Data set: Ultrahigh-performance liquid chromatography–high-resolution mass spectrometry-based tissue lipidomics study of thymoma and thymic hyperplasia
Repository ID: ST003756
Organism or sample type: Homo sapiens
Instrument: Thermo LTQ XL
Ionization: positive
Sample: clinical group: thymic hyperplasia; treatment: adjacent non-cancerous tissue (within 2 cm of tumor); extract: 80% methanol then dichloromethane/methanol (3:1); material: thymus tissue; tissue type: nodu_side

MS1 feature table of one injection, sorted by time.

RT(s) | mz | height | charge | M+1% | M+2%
1000 | 1150.919 | 8.2e3 | 1 | 104 | -
1000 | 872.905 | 7.6e3 | - | - | -
1000 | 907.714 | 6.6e3 | - | - | -
1001 | 429.396 | 1.9e4 | - | - | -
1002 | 429.391 | 6.6e3 | - | - | -
1004 | 1180.924 | 1.3e4 | - | - | -
1004 | 827.710 | 1.2e4 | - | - | -
1004 | 430.376 | 1.2e4 | - | - | -
1004 | 121.126 | 6.8e3 | - | - | -
1004 | 843.687 | 6.6e3 | - | - | -
1005 | 848.735 | 4.3e4 | 1 | 57 | -
1005 | 874.882 | 4.0e4 | 1 | 79 | 38
1005 | 384.337 | 3.6e4 | - | - | -
1005 | 848.823 | 3.1e4 | 1 | 85 | -
1005 | 874.519 | 2.0e4 | 2 | 102 | -
1005 | 848.706 | 1.5e4 | - | - | -
1005 | 875.614 | 1.4e4 | - | - | -
1005 | 943.849 | 1.0e4 | - | - | -
1006 | 901.779 | 6.5e4 | 1 | 49 | -
1006 | 875.719 | 3.4e4 | - | - | -
1006 | 429.415 | 2.7e4 | - | - | -
1006 | 1181.928 | 2.1e4 | - | - | -
1006 | 874.571 | 2.0e4 | 3 | 146 | -
1006 | 225.454 | 1.5e4 | - | - | -
1006 | 218.825 | 1.4e4 | - | - | -
1006 | 875.068 | 1.3e4 | - | - | -
1006 | 100.092 | 1.3e4 | - | - | -
1007 | 901.845 | 6.9e4 | 1 | 36 | 72
1007 | 283.742 | 6.6e4 | - | - | -
1007 | 218.700 | 4.9e4 | 2 | 23 | -
1007 | 905.824 | 3.7e4 | - | - | -
1007 | 849.804 | 3.5e4 | - | - | -
1007 | 200.164 | 3.5e4 | - | - | -
1007 | 225.203 | 2.7e4 | - | - | -
1007 | 338.332 | 2.4e4 | - | - | -
1007 | 875.915 | 2.4e4 | - | - | -
1007 | 931.839 | 2.4e4 | - | - | -
1007 | 874.509 | 2.2e4 | 2 | 97 | -
1007 | 800.641 | 2.1e4 | - | - | -
1007 | 1138.919 | 2.0e4 | 1 | 76 | -
1007 | 944.825 | 1.7e4 | - | - | -
1007 | 212.196 | 1.5e4 | - | - | -
1007 | 956.862 | 1.4e4 | - | - | -
1007 | 315.491 | 1.3e4 | - | - | -
1007 | 918.809 | 1.1e4 | - | - | -
1007 | 958.878 | 1.1e4 | - | - | -
1007 | 175.163 | 9.3e3 | - | - | -
1007 | 283.937 | 9.2e3 | - | - | -
1007 | 602.477 | 6.5e3 | - | - | -
1008 | 921.728 | 7.2e4 | 1 | 70 | -
1008 | 218.950 | 2.5e4 | - | - | -
1008 | 1045.853 | 1.3e4 | 1 | 74 | -
1008 | 883.777 | 1.1e4 | - | - | -
1008 | 601.487 | 1.1e4 | - | - | -
1008 | 602.454 | 7.8e3 | - | - | -
1008 | 867.325 | 7.7e3 | - | - | -
1008 | 284.034 | 6.7e3 | - | - | -
1008 | 874.718 | 6.6e4 | - | - | -
1008 | 198.299 | 4.3e4 | - | - | -
1008 | 874.638 | 3.7e4 | 1 | 44 | -
1008 | 874.932 | 3.3e4 | - | - | -
1008 | 429.421 | 2.4e4 | - | - | -
1008 | 875.639 | 1.9e4 | - | - | -
1008 | 200.157 | 1.5e4 | - | - | -
1008 | 900.934 | 1.4e4 | - | - | -
1008 | 875.189 | 8.2e3 | - | - | -
1009 | 869.701 | 2.9e4 | 1 | 51 | -
1009 | 875.895 | 2.4e4 | - | - | -
1009 | 875.168 | 9.0e3 | - | - | -
1010 | 853.726 | 4.1e4 | 1 | 65 | -
1010 | 800.631 | 1.7e4 | - | - | -
1010 | 874.529 | 1.4e4 | 2 | 110 | -
1010 | 942.823 | 1.0e4 | - | - | -
1010 | 788.543 | 8.8e3 | - | - | -
1010 | 1124.904 | 8.6e3 | - | - | -
1010 | 385.339 | 8.2e3 | - | - | -
1010 | 227.164 | 6.6e3 | - | - | -
1011 | 102.981 | 2.9e4 | - | - | -
1011 | 1156.923 | 2.8e4 | 1 | 84 | -
1011 | 857.763 | 1.2e4 | - | - | -
1011 | 848.693 | 1.2e4 | - | - | -
1011 | 919.812 | 1.1e4 | - | - | -
1011 | 384.323 | 1.1e4 | - | - | -
1011 | 167.013 | 8.4e3 | - | - | -
1012 | 874.742 | 6.8e4 | - | - | -
1012 | 103.205 | 3.2e4 | - | - | -
1012 | 876.749 | 1.7e4 | - | - | -
1012 | 893.699 | 6.2e3 | - | - | -
1013 | 979.852 | 1.2e4 | - | - | -
1013 | 791.561 | 9.8e3 | - | - | -
1014 | 769.693 | 9.6e3 | - | - | -
1014 | 100.112 | 6.5e3 | - | - | -
1015 | 952.832 | 6.7e4 | 1 | 70 | -
1015 | 914.815 | 4.7e4 | 1 | 61 | -
1016 | 942.846 | 1.4e4 | 1 | 69 | -
1016 | 384.370 | 1.0e4 | - | - | -
1016 | 855.732 | 8.4e3 | - | - | -
1016 | 1109.913 | 6.9e3 | - | - | -
1016 | 339.336 | 6.8e3 | - | - | -
1017 | 916.831 | 4.8e4 | 1 | 69 | -
1017 | 198.292 | 2.7e4 | - | - | -
1017 | 200.157 | 2.1e4 | - | - | -
1017 | 931.770 | 7.5e3 | - | - | -
1017 | 163.003 | 6.6e3 | - | - | -
1017 | 954.847 | 2.8e4 | 1 | 87 | -
1017 | 892.823 | 8.6e3 | - | - | -
1017 | 125.986 | 6.8e3 | - | - | -
1018 | 384.324 | 9.8e3 | - | - | -
1018 | 116.107 | 6.4e3 | - | - | -
1019 | 980.864 | 7.0e3 | - | - | -
1020 | 877.885 | 1.2e4 | - | - | -
1021 | 876.756 | 6.0e4 | 1 | 63 | 18
1021 | 902.771 | 3.5e4 | 1 | 53 | -
1021 | 384.364 | 1.1e4 | - | - | -
1021 | 176.107 | 7.1e3 | - | - | -
1022 | 907.840 | 2.7e4 | - | - | -
1022 | 930.825 | 1.8e4 | - | - | -
1022 | 219.454 | 1.1e4 | - | - | -
1022 | 920.826 | 7.9e3 | - | - | -
1022 | 603.503 | 7.5e3 | - | - | -
1023 | 877.837 | 5.3e4 | 1 | 44 | -
1023 | 877.771 | 5.3e4 | 1 | 29 | -
1023 | 100.650 | 3.5e4 | - | - | -
1023 | 198.292 | 3.4e4 | - | - | -
1023 | 956.863 | 3.2e4 | 1 | 66 | -
1023 | 905.857 | 2.6e4 | - | - | -
1023 | 219.204 | 2.1e4 | - | - | -
1023 | 200.162 | 2.1e4 | - | - | -
1023 | 429.421 | 1.9e4 | - | - | -
1023 | 225.707 | 1.5e4 | - | - | -
1023 | 1047.869 | 1.0e4 | 1 | 78 | -
1023 | 385.342 | 1.0e4 | - | - | -
1023 | 225.958 | 7.9e3 | - | - | -
1023 | 933.787 | 7.0e3 | - | - | -
1023 | 198.212 | 6.9e3 | - | - | -
1024 | 907.770 | 6.7e4 | 1 | 65 | 23
1024 | 103.429 | 2.7e4 | - | - | -
1024 | 384.328 | 1.1e4 | - | - | -
1024 | 946.843 | 1.0e4 | - | - | -
1024 | 198.373 | 7.8e3 | - | - | -
1024 | 603.478 | 6.9e3 | - | - | -
1024 | 384.381 | 6.8e3 | - | - | -
1025 | 923.744 | 4.7e4 | 1 | 63 | -
1025 | 855.741 | 3.4e4 | 1 | 54 | -
1025 | 876.738 | 3.0e4 | 1 | 52 | -
1025 | 902.749 | 1.8e4 | 1 | 69 | -
1025 | 933.855 | 1.7e4 | - | - | -
1025 | 876.660 | 1.3e4 | - | - | -
1025 | 902.944 | 1.3e4 | - | - | -
1025 | 902.702 | 1.0e4 | - | - | -
1025 | 902.916 | 9.8e3 | - | - | -
1025 | 809.743 | 7.6e3 | - | - | -
1025 | 934.790 | 7.4e3 | - | - | -
1026 | 903.874 | 2.3e4 | - | - | -
1026 | 876.930 | 1.8e4 | 1 | 69 | -
1026 | 871.715 | 1.6e4 | 1 | 68 | -
1026 | 944.861 | 1.0e4 | 1 | 69 | -
1026 | 426.321 | 6.9e3 | - | - | -
1026 | 861.777 | 6.8e3 | - | - | -
1026 | 961.897 | 6.2e3 | - | - | -
1026 | 858.792 | 1.6e4 | 1 | 54 | -
1026 | 338.328 | 1.1e4 | - | - | -
1026 | 947.847 | 7.3e3 | - | - | -
1027 | 919.850 | 1.5e4 | - | - | -
1027 | 966.183 | 8.0e3 | - | - | -
1027 | 502.291 | 7.1e3 | - | - | -
1027 | 384.314 | 6.6e3 | - | - | -
1028 | 876.881 | 1.7e4 | - | - | -
1028 | 877.866 | 1.1e4 | - | - | -
1028 | 338.333 | 1.1e4 | - | - | -
1028 | 905.759 | 1.0e4 | - | - | -
1028 | 385.340 | 8.6e3 | - | - | -
1028 | 384.370 | 8.2e3 | - | - | -
1029 | 876.770 | 4.2e4 | - | - | -
1029 | 121.120 | 1.4e4 | - | - | -
1029 | 874.831 | 7.9e3 | - | - | -
1029 | 808.775 | 7.5e3 | - | - | -
1030 | 918.848 | 3.2e4 | - | - | -
1030 | 384.332 | 2.1e4 | 1 | 41 | -
1030 | 200.157 | 1.5e4 | - | - | -
1030 | 930.824 | 1.1e4 | - | - | -
1030 | 829.708 | 9.7e3 | - | - | -
1031 | 838.786 | 4.4e4 | 1 | 66 | 16
1031 | 917.834 | 2.1e4 | - | - | -
1031 | 830.713 | 9.0e3 | - | - | -
1031 | 223.149 | 8.3e3 | - | - | -
1031 | 900.776 | 7.8e3 | - | - | -
1031 | 876.899 | 6.7e3 | - | - | -
1031 | 431.351 | 6.2e3 | - | - | -
1032 | 893.837 | 1.2e4 | - | - | -
1032 | 478.292 | 6.5e3 | - | - | -
1033 | 384.336 | 2.7e4 | - | - | -
1033 | 834.789 | 7.0e3 | - | - | -
1034 | 857.739 | 2.4e4 | 1 | 73 | 20
1034 | 384.371 | 1.2e4 | - | - | -
1034 | 339.337 | 6.9e3 | - | - | -
1035 | 384.323 | 1.3e4 | - | - | -
1036 | 338.331 | 1.5e4 | - | - | -
1036 | 429.432 | 8.9e3 | - | - | -
1037 | 905.767 | 8.0e3 | - | - | -
